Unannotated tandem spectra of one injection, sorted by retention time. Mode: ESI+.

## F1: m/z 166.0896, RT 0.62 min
103.054 100
120.081 93
91.054 19
121.084 15
79.053 12
105.045 12
77.037 10
104.057 10
95.048 7
93.069 6
102.046 4
119.072 4

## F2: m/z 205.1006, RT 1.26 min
146.059 100
118.064 92
144.079 50
188.074 41
142.064 37
143.074 32
130.065 21
159.090 17
115.056 15
117.067 12
132.086 11
105.071 9
173.969 8
92.061 7

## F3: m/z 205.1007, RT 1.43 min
146.060 100
118.066 75
115.054 51
144.081 49
143.073 44
117.058 34
116.060 30
132.082 25
159.093 22
91.055 20
147.061 20
142.063 17
130.066 15
170.060 12

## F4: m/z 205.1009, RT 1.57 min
146.060 100
118.065 94
144.080 66
143.072 55
142.065 34
117.059 30
130.067 25
147.063 22
115.055 20
170.062 18
188.071 15
132.079 13
159.088 13
91.051 10

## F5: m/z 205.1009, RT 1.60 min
146.061 100
118.065 85
143.073 79
144.079 40
115.054 35
142.065 29
117.060 27
170.061 24
132.081 21
159.092 20
130.065 18
188.071 16
91.053 12
119.071 9

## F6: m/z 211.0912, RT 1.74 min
168.068 100
183.092 45
196.061 34
169.072 13
152.097 12
197.069 10
121.955 10
124.979 9
70.064 9
71.071 9
192.063 8
119.003 7
98.057 7
157.074 6

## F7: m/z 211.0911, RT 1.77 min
211.087 100
168.068 69
196.061 37
183.088 21
197.073 8
169.076 6
97.938 5
167.073 5
182.091 4
194.083 4
167.977 3

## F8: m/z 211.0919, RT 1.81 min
168.069 100
196.061 64
183.093 20
197.072 18
169.076 15
182.091 10
171.048 9
114.097 9
138.127 8
184.092 8
120.048 8
175.081 7
177.102 7
170.049 6

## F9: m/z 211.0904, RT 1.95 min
168.067 100
183.091 59
196.063 48
197.067 19
169.072 16
182.082 12
181.080 6
179.058 4
184.095 4
193.076 4
166.116 3

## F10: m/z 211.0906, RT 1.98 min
168.069 100
183.091 41
196.062 40
169.072 15
197.067 12
184.094 6
181.076 5
182.082 5
193.073 4
179.065 3

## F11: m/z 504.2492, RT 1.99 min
244.130 100
187.107 47
233.131 43
147.076 20
227.106 17
217.084 15
258.260 11
234.134 10
392.162 10
190.099 10
302.131 10
171.080 9
172.117 9
70.064 9

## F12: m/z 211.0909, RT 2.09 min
168.069 100
196.063 41
183.092 34
197.070 16
169.072 14
182.085 5
184.098 4
179.061 3
198.068 3

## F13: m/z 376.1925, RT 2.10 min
136.076 100
233.130 90
153.103 38
116.069 24
312.190 21
229.153 19
70.064 17
234.131 17
239.139 16
137.080 16
135.088 13
220.136 13
265.106 13
164.075 12

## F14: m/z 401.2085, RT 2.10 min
159.076 100
187.073 56
116.071 36
84.078 14
142.046 13
286.137 11
215.141 11
173.093 10
261.126 10
351.180 10
126.093 8
86.059 8
262.115 8
318.079 8

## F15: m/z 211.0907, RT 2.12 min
168.069 100
183.094 61
196.063 46
197.070 36
169.071 13
179.058 12
198.075 6
70.064 5
192.071 5
184.095 4
180.058 4
141.056 4
182.090 3
167.079 3

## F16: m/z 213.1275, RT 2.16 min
168.067 100
211.086 90
197.070 48
196.064 40
183.090 38
169.071 14
198.073 14
184.098 6
179.065 6
182.085 5
156.069 4
167.057 3
180.060 3
181.081 3

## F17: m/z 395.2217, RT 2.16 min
266.125 100
155.094 71
110.072 61
217.119 54
249.100 46
328.141 18
363.178 17
70.064 14
218.120 11
267.128 11
225.141 10
248.115 10
345.159 10
111.075 9

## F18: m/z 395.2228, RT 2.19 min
266.127 100
155.092 91
249.099 51
110.071 43
217.117 37
199.105 17
302.164 15
314.177 14
339.209 14
248.112 14
267.129 13
300.148 13
207.124 12
334.184 12

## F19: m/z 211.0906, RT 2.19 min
168.068 100
197.072 56
196.063 42
183.091 38
179.062 15
169.069 10
182.085 6
181.079 6
198.075 4
167.063 3
193.072 3

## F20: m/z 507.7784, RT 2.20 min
217.119 100
314.171 59
474.210 35
346.155 34
266.127 32
363.178 26
328.181 23
235.118 18
446.211 16
180.110 15
237.115 14
181.100 11
302.160 11
246.120 11

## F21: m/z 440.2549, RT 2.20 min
212.104 100
183.149 56
196.059 49
229.154 43
213.090 42
184.111 35
211.144 35
327.164 33
230.114 30
167.083 22
116.072 21
171.076 20
326.199 15
195.075 14

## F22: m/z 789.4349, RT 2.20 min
266.126 100
314.170 57
476.258 35
249.095 30
339.199 22
524.305 19
477.249 19
217.117 18
110.074 14
226.119 14
245.129 13
203.101 13
448.262 12
215.142 10

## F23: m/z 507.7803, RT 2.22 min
217.118 100
314.172 55
266.125 37
474.211 29
191.085 26
346.156 24
363.179 24
345.166 22
473.223 17
110.071 16
237.115 15
315.176 14
446.219 13
235.123 12

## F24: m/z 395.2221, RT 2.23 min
266.123 100
217.125 34
155.090 28
110.070 26
245.115 24
248.116 24
70.064 22
249.099 22
86.092 17
211.145 16
267.124 13
97.075 12
328.139 12
228.117 11

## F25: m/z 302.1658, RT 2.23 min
169.137 100
197.128 60
72.080 57
233.130 57
70.063 36
136.079 31
244.128 30
119.045 26
147.080 25
245.125 22
126.050 21
91.052 19
234.127 19
179.119 17

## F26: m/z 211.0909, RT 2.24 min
168.069 100
197.073 77
196.064 53
183.091 51
169.070 31
184.097 13
179.063 12
198.077 10
181.069 8
167.066 6
182.088 6
200.051 4
118.062 4
97.075 3

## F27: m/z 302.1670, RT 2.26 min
233.128 100
197.131 54
169.133 50
70.064 47
136.080 33
147.075 33
130.049 25
84.041 18
199.105 15
91.055 14
227.106 13
215.119 13
234.135 13
293.082 11

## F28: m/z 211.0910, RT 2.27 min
197.071 100
211.087 88
168.070 73
183.093 43
196.062 37
179.060 23
169.074 11
182.080 5
198.079 4
153.056 3
191.058 3

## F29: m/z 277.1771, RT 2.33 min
183.151 100
211.144 60
169.134 48
70.063 45
84.042 28
147.079 26
86.093 21
227.103 20
197.127 17
244.130 15
130.048 15
184.151 13
115.086 13
151.124 12

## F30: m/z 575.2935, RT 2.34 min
428.214 100
217.132 70
331.163 53
245.131 51
226.119 43
244.131 33
429.217 22
218.138 21
120.081 17
216.100 12
314.138 12
223.156 11
211.144 11
234.112 10

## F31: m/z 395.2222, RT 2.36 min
266.123 100
155.091 60
110.073 58
229.156 58
70.059 37
217.125 35
249.106 30
235.111 21
199.103 18
297.122 18
181.102 16
189.063 16
244.166 16
300.151 15

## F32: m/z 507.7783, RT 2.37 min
217.118 100
314.169 62
474.210 61
363.176 47
266.121 36
237.116 35
345.167 26
191.083 24
346.157 24
110.071 23
315.173 19
491.229 18
215.144 17
364.183 17

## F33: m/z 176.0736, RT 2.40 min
159.069 100
130.065 35
158.057 35
160.071 21
176.072 17
144.047 16
120.044 10
174.094 10
105.045 8
126.022 7
134.044 7
162.050 7
121.049 7
92.043 6

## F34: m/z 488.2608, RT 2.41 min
244.131 100
341.183 83
217.132 73
245.127 41
147.078 25
120.081 24
342.183 14
70.065 10
136.076 9
227.101 9
261.125 9
211.148 8
218.138 8
246.129 5

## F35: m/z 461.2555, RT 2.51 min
263.139 100
360.192 51
264.141 38
169.137 28
70.063 20
229.154 18
197.129 13
361.187 12
126.050 8
230.155 8
183.146 8
196.090 8
246.139 6
348.197 6

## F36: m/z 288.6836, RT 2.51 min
110.072 100
223.157 89
178.134 83
251.147 36
116.069 21
224.154 21
93.044 20
70.064 17
145.044 10
206.133 8
221.153 8
174.054 8
222.154 8
188.013 7

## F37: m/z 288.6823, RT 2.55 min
110.072 100
223.158 75
178.135 70
111.073 18
251.152 17
86.095 16
224.161 13
116.069 12
206.128 10
70.061 9
83.058 9
181.103 7
95.062 6
207.131 6

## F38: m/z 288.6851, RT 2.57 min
110.072 100
223.156 85
178.135 63
251.152 24
116.072 20
111.073 16
224.161 12
206.132 9
70.064 8
179.137 6
83.059 6
252.150 6
86.094 6
138.067 5

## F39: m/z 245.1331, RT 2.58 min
154.074 100
120.081 50
153.065 33
155.075 27
121.084 27
217.136 21
172.106 15
112.032 13
218.136 9
98.058 9
215.081 8
103.052 8
138.090 7
144.078 6

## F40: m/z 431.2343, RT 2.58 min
216.123 100
159.069 18
141.107 15
120.083 13
320.129 12
217.134 11
170.066 9
272.074 9
115.042 9
167.083 9
182.048 9
229.148 9
86.095 9
186.113 9

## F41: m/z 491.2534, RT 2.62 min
245.131 100
217.134 28
229.116 26
120.083 24
344.196 19
246.131 17
227.101 16
263.143 14
172.116 11
183.142 11
330.182 10
199.105 10
247.120 9
376.166 9

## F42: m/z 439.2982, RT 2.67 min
183.150 100
211.146 95
229.155 29
86.095 11
212.148 10
326.207 10
116.071 9
184.152 9
70.065 7
324.229 6
230.161 4
98.060 3

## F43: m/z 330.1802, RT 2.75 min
169.097 100
217.131 65
141.103 50
70.064 42
298.153 40
270.155 38
120.082 26
183.117 24
245.131 24
227.107 23
199.110 19
246.138 14
152.091 13
151.088 12

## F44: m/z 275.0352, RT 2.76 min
144.078 100
166.001 100
123.127 97
164.992 92
258.147 92
110.015 90
138.015 90
125.015 87
178.034 84
213.123 84
124.026 76
175.056 74
172.075 71
159.070 68

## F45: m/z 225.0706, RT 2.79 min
179.061 100
180.066 45
207.057 30
181.075 8
208.060 8
225.070 7
178.028 6
170.062 5
198.069 5
152.047 5
153.054 4
218.092 4
144.047 4
130.039 3

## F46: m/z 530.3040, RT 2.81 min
229.156 100
155.081 28
383.229 14
286.177 11
127.087 10
217.134 9
120.081 9
230.158 8
245.128 8
284.137 6
302.148 6
70.065 5
384.231 3
240.170 3

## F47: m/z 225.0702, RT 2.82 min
179.059 100
207.056 31
180.065 28
178.033 9
181.073 7
170.062 6
208.059 5
196.095 5
171.050 4
197.074 4

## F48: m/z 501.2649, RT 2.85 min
230.114 100
155.081 51
213.088 33
337.225 28
261.126 27
217.134 27
70.063 26
233.126 23
183.149 18
301.193 17
252.135 13
408.195 12
245.130 12
136.073 11

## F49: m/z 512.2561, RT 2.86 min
217.136 100
230.113 60
136.079 45
359.209 39
155.082 33
229.148 24
120.083 23
213.090 21
422.202 21
250.120 19
284.150 19
218.138 18
360.206 18
183.147 17

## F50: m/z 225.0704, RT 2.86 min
179.060 100
207.057 28
180.064 25
208.060 13
225.070 8
197.071 7
181.075 6
152.055 5
178.035 5
153.046 4
120.042 3
184.066 3

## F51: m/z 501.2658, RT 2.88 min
230.115 100
337.221 39
155.081 37
183.150 35
229.100 29
213.087 29
233.129 21
261.128 20
204.139 18
183.092 17
70.065 12
184.081 12
231.112 11
136.073 11

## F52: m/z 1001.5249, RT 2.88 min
594.320 100
337.224 96
365.219 94
230.115 67
233.129 37
261.124 29
338.225 24
183.152 22
155.085 21
595.325 20
252.131 19
772.412 18
366.219 18
505.238 17

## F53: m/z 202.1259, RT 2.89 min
159.068 100
202.124 55
160.072 15
158.065 7
130.066 6
161.077 5
131.073 4
175.064 3

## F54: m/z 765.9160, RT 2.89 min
229.154 100
155.076 19
302.150 17
337.227 16
530.294 15
230.154 14
365.220 14
245.131 13
233.131 13
120.084 10
244.131 9
376.221 9
338.226 8
284.151 8

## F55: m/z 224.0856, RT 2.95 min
179.061 100
207.055 36
180.065 18
197.073 7
152.047 6
208.054 6
170.063 4
153.048 4

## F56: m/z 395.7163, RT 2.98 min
217.134 100
136.076 79
233.130 51
229.157 45
245.133 40
261.124 35
155.084 34
70.064 30
86.095 21
290.146 15
127.088 12
120.082 12
262.128 11
218.140 10

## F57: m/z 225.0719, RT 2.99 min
179.060 100
207.056 33
180.066 29
152.049 7
181.074 7
171.059 4
170.060 4

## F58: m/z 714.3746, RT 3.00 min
244.130 100
147.076 16
245.131 16
337.210 11
261.126 11
184.118 10
365.208 9
252.161 8
374.196 8
277.084 8
282.111 8
313.120 8
183.195 7
399.245 7

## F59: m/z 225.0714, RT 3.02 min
179.061 100
207.055 32
180.066 31
152.054 10
197.070 8
181.073 7
208.058 5
153.047 4

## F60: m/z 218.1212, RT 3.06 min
159.067 100
216.138 60
158.062 29
160.074 25
131.073 17
116.045 16
175.061 15
162.055 9
184.083 9
186.095 8
172.075 7
187.079 7
161.077 7
198.935 7

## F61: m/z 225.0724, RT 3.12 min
179.060 100
180.066 34
207.055 23
152.049 8
208.059 7
212.056 6
153.046 6
197.072 4
181.071 4

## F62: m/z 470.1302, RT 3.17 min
246.062 100
247.055 24
91.049 5
250.103 5
414.173 5
263.148 5
357.675 4
308.110 4
84.963 4
248.079 4
264.080 4
134.075 3
218.959 3
249.073 3

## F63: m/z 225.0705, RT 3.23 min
179.060 100
180.068 47
207.055 29
225.067 16
212.058 8
152.047 6
197.067 6
181.075 6
178.034 5
153.044 5
208.057 5
170.062 4
171.058 4
184.070 3

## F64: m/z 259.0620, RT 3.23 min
242.154 100
159.067 32
160.068 25
203.882 11
234.944 9
175.064 8
229.042 8
176.074 8
198.095 8
252.961 8
237.040 7
243.163 7
243.054 7
172.072 6

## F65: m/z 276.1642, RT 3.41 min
258.149 100
259.149 34
159.068 20
198.090 17
256.164 16
175.057 14
212.109 14
172.072 13
186.051 12
199.096 12
185.082 11
184.074 11
201.071 10
158.082 9

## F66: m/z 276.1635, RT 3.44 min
258.151 100
175.055 24
201.071 20
188.073 20
134.060 13
173.080 13
162.058 11
181.103 11
132.038 10
145.105 10
176.069 10
192.028 10
217.067 10
274.201 10

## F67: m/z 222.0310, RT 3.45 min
179.061 100
207.055 43
152.053 11
197.069 7
181.075 7
180.062 7
129.045 4
171.053 4
170.061 3

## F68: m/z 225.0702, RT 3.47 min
179.061 100
180.066 39
207.055 29
225.066 13
152.050 9
197.072 7
153.045 6
208.060 5
181.072 5
171.055 4
212.058 4

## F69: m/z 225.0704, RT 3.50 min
179.062 100
207.057 31
180.066 27
152.050 9
197.071 5
208.060 5
153.047 4

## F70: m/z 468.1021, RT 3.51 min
247.047 100
337.250 48
412.280 35
244.133 32
413.286 21
211.143 20
319.235 20
227.143 16
213.170 15
229.158 14
207.050 14
119.086 13
209.131 12
265.058 12

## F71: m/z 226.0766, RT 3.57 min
180.067 100
179.061 93
207.058 22
181.073 11
212.056 11
152.048 7
208.059 5
184.064 5
153.053 4
170.066 3
171.051 3

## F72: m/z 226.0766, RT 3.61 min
179.058 100
180.068 88
207.057 20
181.072 18
212.058 13
208.059 7
152.056 4
184.066 3
170.061 3

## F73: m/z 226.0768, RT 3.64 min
180.067 100
179.060 87
181.074 24
212.059 18
207.056 15
153.054 8
208.060 5
171.056 4
183.059 4
154.064 3
152.052 3

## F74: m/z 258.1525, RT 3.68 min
184.077 100
258.150 97
198.091 76
172.076 47
183.069 38
175.064 30
159.066 27
185.079 26
162.050 23
168.077 23
156.077 22
199.090 19
157.082 17
145.043 16

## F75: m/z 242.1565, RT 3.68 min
242.156 100
175.063 79
185.080 63
159.071 41
184.074 38
202.082 33
172.079 32
174.052 20
130.061 20
225.066 19
91.049 18
199.096 18
227.088 18
178.045 18

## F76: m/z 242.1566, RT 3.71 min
159.066 100
242.154 92
184.076 69
185.083 62
172.077 44
186.092 39
160.070 33
173.077 24
168.081 18
175.062 15
130.067 14
209.073 12
199.097 9
132.042 9

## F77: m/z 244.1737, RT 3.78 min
244.170 100
159.068 45
172.076 17
184.075 14
242.153 12
160.073 7
185.082 6
158.058 3
173.083 3
130.065 2
186.089 2
146.058 2
198.088 1

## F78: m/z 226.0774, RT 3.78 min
180.069 100
179.061 36
181.072 22
212.060 13
184.065 9
207.057 5
208.063 5

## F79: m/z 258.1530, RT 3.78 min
198.091 100
258.149 92
159.070 80
184.075 66
183.069 49
185.079 39
162.056 33
158.060 30
172.075 28
186.084 26
176.069 22
174.054 21
160.074 20
170.060 16

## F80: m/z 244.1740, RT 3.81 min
244.171 100
159.069 61
172.077 21
184.075 8
160.074 8
173.083 4
186.089 3
158.061 3
242.156 3
185.081 2

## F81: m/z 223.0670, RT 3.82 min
180.069 100
179.061 57
208.061 13
212.056 8
191.005 6
207.054 5
184.058 5
153.058 4
209.011 3

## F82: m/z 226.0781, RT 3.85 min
180.069 100
179.061 44
181.075 32
212.059 12
208.062 5
153.058 4
184.063 4

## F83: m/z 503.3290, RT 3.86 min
244.169 100
260.166 67
159.070 13
242.153 11
261.165 11
245.167 9
258.148 6
234.154 5
260.313 5
202.992 4
214.120 4
259.234 4
355.221 4
104.048 4

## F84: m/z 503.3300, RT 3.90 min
260.164 100
244.171 84
242.155 29
245.172 16
261.173 14
283.000 4
309.062 4
185.097 4
243.161 3
282.143 3
199.025 3
272.137 3
310.083 3
312.039 3

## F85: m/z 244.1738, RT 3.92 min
244.171 100
159.068 61
172.075 22
184.074 16
242.154 12
185.083 9
160.072 5
186.088 5
173.080 4
158.061 2
130.066 2
175.065 2
168.082 2

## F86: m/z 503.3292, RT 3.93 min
260.165 100
244.171 89
261.166 19
245.175 18
242.150 9
262.178 6
186.087 5
172.075 5
159.067 4
243.156 4
173.080 3
162.053 3
282.143 3

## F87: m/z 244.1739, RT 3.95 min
244.171 100
159.069 65
172.077 21
160.072 7
173.081 4
158.061 2

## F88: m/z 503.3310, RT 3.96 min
244.169 100
260.166 96
245.174 28
159.069 9
261.174 9
172.066 5
388.672 5
394.183 5
211.080 5
249.103 5
166.074 4
207.044 4
242.160 4
346.042 4

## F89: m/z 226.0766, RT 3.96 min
179.061 100
180.066 87
212.055 18
207.059 17
192.081 14
170.062 12
182.074 12
153.054 11
197.071 11
140.051 7
183.064 7
209.048 7
180.161 6
143.054 6

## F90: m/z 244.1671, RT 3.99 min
244.168 100
186.057 93
159.067 72
187.060 33
172.077 29
188.070 26
160.063 15
130.065 15
173.088 14
202.086 14
175.057 13
197.051 12
174.054 11
200.064 11

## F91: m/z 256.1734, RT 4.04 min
175.063 100
159.067 25
172.072 24
147.069 21
146.061 17
199.098 16
173.084 14
186.082 11
183.073 10
188.070 9
115.052 8
98.975 8
185.075 8
158.002 7

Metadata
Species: Pseudomonas aeruginosa
Instrument: microTOF LC
Extract: ethyl acetate/methanol
Genotype: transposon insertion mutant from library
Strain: PA14
Study: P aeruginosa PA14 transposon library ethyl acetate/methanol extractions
